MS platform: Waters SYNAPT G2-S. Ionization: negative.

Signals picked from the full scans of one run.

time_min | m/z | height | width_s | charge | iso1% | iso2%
0.70 | 181.0706 | 5.8e5 | 7 | - | - | -
0.74 | 195.0505 | 1.6e7 | 9 | - | - | -
0.74 | 165.0402 | 5.0e6 | 9 | - | - | -
0.74 | 179.0555 | 3.6e6 | 7 | - | - | -
0.74 | 135.0296 | 1.8e6 | 9 | - | - | -
0.74 | 124.9913 | 1.1e6 | 9 | - | - | -
0.74 | 177.0397 | 1.1e6 | 9 | - | - | -
0.74 | 124.0072 | 1.0e6 | 13 | - | - | -
0.74 | 149.0450 | 8.7e5 | 7 | - | - | -
0.74 | 155.0457 | 7.6e5 | 7 | - | - | -
0.78 | 175.0241 | 6.9e6 | 15 | 1 | 6 | -
0.78 | 166.0177 | 5.7e6 | 8 | - | - | -
0.78 | 377.0830 | 4.1e6 | 7 | 1 | 19 | 36
0.78 | 439.0819 | 3.9e6 | 6 | - | - | -
0.78 | 341.1072 | 1.7e6 | 9 | - | - | -
0.78 | 300.0382 | 1.6e6 | 9 | - | - | -
0.78 | 154.9993 | 1.0e6 | 10 | - | - | -
0.78 | 115.0031 | 1.0e6 | 6 | - | - | -
0.78 | 133.0139 | 8.4e5 | 8 | - | - | -
0.78 | 142.9993 | 7.2e5 | 6 | - | - | -
0.78 | 194.9956 | 5.9e5 | 15 | - | - | -
0.81 | 173.0088 | 6.4e6 | 21 | 1 | 6 | -
0.81 | 196.0273 | 1.6e6 | 10 | - | - | -
0.81 | 176.9349 | 6.9e5 | 8 | - | - | -
0.81 | 153.0242 | 5.9e5 | 10 | - | - | -
0.85 | 191.0189 | 1.4e8 | 10 | 1 | 6 | 2
0.85 | 111.0086 | 2.4e7 | 10 | 1 | 5 | 1
0.85 | 405.0258 | 1.8e6 | 6 | - | - | -
0.85 | 421.0000 | 1.6e6 | 6 | - | - | -
0.85 | 224.0218 | 1.4e6 | 12 | - | - | -
0.85 | 130.9978 | 1.1e6 | 10 | - | - | -
0.85 | 243.0611 | 8.3e5 | 10 | - | - | -
0.88 | 245.0292 | 2.5e6 | 10 | - | - | -
0.88 | 147.0294 | 1.8e6 | 12 | 1 | 7 | -
0.88 | 213.0060 | 9.6e5 | 17 | - | - | -
0.88 | 348.9251 | 5.4e5 | 14 | - | - | -
0.91 | 254.9802 | 1.8e7 | 8 | 1 | 8 | 7
0.91 | 173.9863 | 9.4e6 | 6 | - | - | -
0.91 | 351.0548 | 5.5e6 | 10 | 1 | 13 | -
0.91 | 167.0197 | 4.2e6 | 8 | - | - | -
0.91 | 188.0559 | 1.8e6 | 17 | - | - | -
0.91 | 205.0344 | 1.3e6 | 8 | 1 | 12 | -
0.95 | 178.0175 | 8.9e6 | 6 | - | - | -
0.95 | 180.0308 | 2.2e6 | 6 | - | - | -
0.98 | 229.0344 | 7.6e5 | 13 | - | - | -
0.98 | 236.0226 | 5.3e5 | 31 | - | - | -
1.02 | 129.0191 | 3.3e6 | 21 | 1 | 6 | -
1.09 | 260.0231 | 1.7e6 | 11 | - | - | -
1.13 | 272.9917 | 3.4e6 | 13 | - | - | -
1.13 | 249.0070 | 2.7e6 | 9 | 1 | 8 | -
1.13 | 236.9696 | 1.0e6 | 9 | - | - | -
1.13 | 183.0292 | 6.7e5 | 11 | - | - | -
1.16 | 222.0074 | 2.5e6 | 11 | - | - | -
1.16 | 303.0287 | 8.4e5 | 8 | 1 | 13 | -
1.20 | 263.0227 | 4.3e6 | 10 | 1 | 10 | 7
1.20 | 328.0440 | 1.6e6 | 8 | 1 | 15 | -
1.20 | 173.9869 | 1.2e6 | 8 | - | - | -
1.20 | 488.7567 | 8.6e5 | 36 | - | - | -
1.20 | 324.0731 | 6.3e5 | 8 | - | - | -
1.23 | 161.0454 | 7.3e5 | 10 | - | - | -
1.26 | 271.9897 | 3.4e6 | 10 | - | - | -
1.26 | 192.9824 | 2.1e6 | 8 | - | - | -
1.26 | 188.9860 | 1.5e6 | 15 | - | - | -
1.26 | 309.0750 | 7.1e5 | 10 | - | - | -
1.26 | 174.0771 | 5.4e5 | 10 | - | - | -
1.30 | 279.9950 | 5.6e6 | 6 | 1 | 11 | 9
1.30 | 232.8833 | 1.2e6 | 40 | - | - | -
1.30 | 305.0441 | 8.3e5 | 10 | - | - | -
1.33 | 204.9807 | 9.4e5 | 8 | - | - | -
1.33 | 187.0236 | 8.4e5 | 11 | - | - | -
1.33 | 238.9857 | 5.6e5 | 13 | - | - | -
1.33 | 472.7810 | 5.4e5 | 38 | - | - | -
1.36 | 160.9914 | 6.1e6 | 7 | 1 | 6 | 5
1.36 | 261.0425 | 7.9e5 | 11 | 1 | 16 | -
1.40 | 252.0529 | 1.1e6 | 7 | - | - | -
1.44 | 216.9093 | 1.8e6 | 56 | - | - | -
1.44 | 428.0423 | 1.7e6 | 11 | 1 | 17 | 13
1.44 | 233.0843 | 5.5e5 | 9 | - | - | -
1.48 | 314.8675 | 6.3e5 | 40 | 1 | 16 | 30
1.51 | 381.0345 | 5.9e6 | 8 | 1 | 12 | -
1.51 | 283.0673 | 1.6e6 | 8 | 1 | 13 | -
1.51 | 205.0229 | 5.4e5 | 6 | - | - | -
1.55 | 194.0488 | 2.9e6 | 8 | - | - | -
1.55 | 202.0716 | 5.7e5 | 10 | - | - | -
1.58 | 268.0486 | 2.0e6 | 8 | 1 | 10 | -
1.58 | 160.0072 | 1.5e6 | 10 | - | - | -
1.58 | 244.9996 | 1.0e6 | 21 | - | - | -
1.61 | 147.0658 | 6.8e5 | 8 | - | - | -
1.65 | 239.0211 | 5.4e5 | 6 | - | - | -
1.68 | 218.9964 | 2.6e6 | 15 | - | - | -
1.68 | 215.1033 | 1.3e6 | 11 | 1 | 12 | -
1.68 | 252.0537 | 6.3e5 | 8 | - | - | -
1.71 | 258.9911 | 1.0e7 | 13 | 1 | 10 | -
1.71 | 335.0904 | 3.4e6 | 9 | 1 | 14 | -
1.71 | 277.0023 | 1.6e6 | 13 | 1 | 10 | -
1.75 | 188.0924 | 5.8e5 | 11 | - | - | -
1.79 | 160.9912 | 9.3e7 | 9 | 1 | 6 | 5
1.86 | 323.0904 | 5.8e5 | 11 | - | - | -
1.93 | 246.9912 | 8.4e5 | 12 | - | - | -
1.93 | 346.8153 | 7.8e5 | 78 | - | - | -
2.00 | 203.0017 | 4.8e6 | 8 | 1 | 9 | -
2.03 | 227.9965 | 1.6e6 | 8 | 1 | 15 | -
2.03 | 288.0181 | 5.8e5 | 8 | - | - | -
2.06 | 144.0666 | 2.2e6 | 9 | 1 | 7 | -
2.14 | 263.0215 | 7.8e6 | 7 | - | - | -
2.14 | 291.0152 | 1.3e6 | 11 | - | - | -
2.18 | 246.9904 | 7.1e6 | 9 | - | - | -
2.18 | 188.0922 | 3.1e6 | 9 | 1 | 9 | -
2.18 | 310.9876 | 1.4e6 | 13 | - | - | -
2.18 | 167.0340 | 1.4e6 | 9 | - | - | -
2.18 | 188.0010 | 1.3e6 | 9 | - | - | -
2.21 | 204.0321 | 9.6e5 | 8 | - | - | -
2.21 | 289.0001 | 6.8e5 | 13 | 1 | 13 | -
2.24 | 232.9751 | 1.9e6 | 8 | - | - | -
2.24 | 229.1180 | 1.1e6 | 10 | 1 | 12 | -
2.24 | 343.0646 | 1.1e6 | 10 | 1 | 16 | 5
2.24 | 201.0088 | 5.7e5 | 8 | - | - | -
2.24 | 423.0216 | 5.4e5 | 10 | 1 | 20 | 16
2.28 | 269.0318 | 1.6e6 | 8 | - | - | -
2.28 | 288.0522 | 5.8e5 | 8 | - | - | -
2.31 | 277.0362 | 8.4e5 | 6 | - | - | -
2.31 | 442.1100 | 6.2e5 | 10 | 1 | 20 | 15
2.31 | 287.9784 | 5.8e5 | 13 | - | - | -
2.35 | 263.0212 | 1.8e7 | 15 | 1 | 11 | 6
2.35 | 168.0296 | 1.4e7 | 10 | 1 | 7 | 1
2.35 | 183.0295 | 1.4e6 | 10 | - | - | -
2.35 | 167.0418 | 8.5e5 | 8 | - | - | -
2.35 | 124.0398 | 5.9e5 | 10 | 1 | 7 | -
2.35 | 183.0651 | 5.4e5 | 8 | - | - | -
2.38 | 220.0636 | 1.1e6 | 11 | 1 | 10 | 6
2.41 | 230.0123 | 5.4e5 | 9 | - | - | -
2.45 | 261.0061 | 2.7e7 | 11 | 1 | 11 | -
2.45 | 181.0497 | 2.0e6 | 11 | 1 | 9 | -
2.49 | 259.1282 | 6.5e5 | 11 | 1 | 12 | -
2.53 | 206.9956 | 2.8e6 | 11 | 1 | 7 | 6
2.53 | 324.0916 | 2.5e6 | 11 | - | - | -
2.53 | 422.0580 | 1.5e6 | 11 | 1 | 28 | -
2.53 | 404.0475 | 1.3e6 | 11 | 1 | 15 | -
2.56 | 214.0709 | 1.1e6 | 10 | 1 | 10 | -
2.56 | 244.0263 | 7.4e5 | 8 | - | - | -
2.59 | 274.0008 | 7.0e5 | 10 | - | - | -
2.63 | 247.0266 | 4.1e6 | 10 | 1 | 10 | -
2.63 | 204.9801 | 2.5e6 | 8 | 1 | 7 | -
2.66 | 258.0422 | 1.3e6 | 8 | - | - | -
2.70 | 232.9750 | 1.8e7 | 10 | 1 | 8 | 6
2.70 | 153.0184 | 2.7e6 | 8 | 1 | 7 | -
2.70 | 365.0157 | 9.3e5 | 10 | 1 | 11 | -
2.76 | 174.0763 | 2.8e6 | 9 | 1 | 8 | -
2.80 | 216.9801 | 6.9e6 | 9 | - | - | -
2.80 | 231.0317 | 1.8e6 | 11 | 1 | 11 | -
2.80 | 137.0234 | 5.6e5 | 9 | - | - | -
2.88 | 380.0597 | 1.9e7 | 11 | 1 | 19 | 4
2.88 | 478.0259 | 5.2e6 | 11 | 1 | 20 | 11
2.88 | 500.0081 | 6.7e5 | 11 | - | - | -
2.88 | 531.9444 | 5.9e5 | 11 | 1 | 22 | -
2.88 | 433.9798 | 5.8e5 | 13 | 1 | 22 | -
2.91 | 218.1022 | 2.4e7 | 10 | 1 | 10 | 2
2.91 | 338.0515 | 1.2e6 | 10 | - | - | -
2.91 | 146.0813 | 9.2e5 | 8 | 1 | 7 | -
2.91 | 316.0778 | 8.4e5 | 10 | - | - | -
2.91 | 347.0894 | 5.8e5 | 11 | 1 | 21 | -
2.98 | 373.1114 | 7.6e6 | 10 | 1 | 16 | 3
2.98 | 287.1232 | 2.1e6 | 10 | - | - | -
2.98 | 385.0908 | 1.5e6 | 10 | - | - | -
2.98 | 493.0609 | 6.5e5 | 8 | - | - | -
3.01 | 231.9910 | 1.7e6 | 8 | - | - | -
3.05 | 208.0638 | 3.5e6 | 8 | 1 | 8 | 5
3.08 | 233.0104 | 5.5e7 | 8 | 1 | 9 | 6
3.08 | 153.0547 | 2.7e6 | 8 | 1 | 8 | -
3.08 | 261.0052 | 2.1e6 | 13 | 1 | 12 | -
3.08 | 123.0443 | 5.7e5 | 8 | - | - | -
3.15 | 383.0776 | 4.3e6 | 9 | 1 | 19 | -
3.15 | 304.0108 | 6.8e5 | 9 | - | - | -
3.19 | 188.9853 | 3.1e7 | 11 | 1 | 7 | 5
3.19 | 109.0289 | 2.1e6 | 9 | 1 | 6 | -
3.19 | 371.0943 | 6.5e5 | 11 | 1 | 16 | -
3.29 | 233.0114 | 4.2e7 | 10 | 1 | 9 | 6
3.29 | 275.0216 | 3.0e6 | 8 | 1 | 11 | -
3.29 | 153.0552 | 2.2e6 | 8 | 1 | 8 | -
3.33 | 277.0375 | 1.5e7 | 8 | 1 | 12 | 6
3.33 | 206.9783 | 2.1e6 | 8 | 1 | 7 | 10
3.33 | 123.0446 | 6.1e5 | 19 | 1 | 8 | -
3.33 | 204.9809 | 5.8e5 | 8 | - | - | -
3.33 | 289.0855 | 5.4e5 | 8 | 1 | 11 | -
3.36 | 419.0633 | 4.9e6 | 6 | 1 | 17 | -
3.36 | 303.0711 | 2.4e6 | 10 | 1 | 13 | -
3.36 | 382.0966 | 1.7e6 | 12 | - | - | -
3.39 | 380.0604 | 5.1e6 | 19 | 1 | 18 | -
3.39 | 259.0263 | 1.8e6 | 12 | 1 | 11 | -
3.39 | 478.0267 | 1.2e6 | 17 | 1 | 21 | -
3.39 | 409.0434 | 5.4e5 | 15 | - | - | -
3.46 | 203.0010 | 8.4e5 | 19 | 1 | 9 | -
3.50 | 246.9907 | 5.1e7 | 9 | 1 | 9 | 6
3.50 | 167.0343 | 7.5e6 | 9 | - | - | -
3.50 | 152.0109 | 2.2e6 | 9 | - | - | -
3.50 | 366.9389 | 6.6e5 | 11 | - | - | -
3.50 | 347.0899 | 5.4e5 | 15 | - | - | -
3.54 | 217.0166 | 2.1e7 | 7 | 1 | 10 | 5
3.54 | 383.0782 | 4.9e6 | 9 | - | - | -
3.54 | 137.0600 | 9.8e5 | 7 | - | - | -
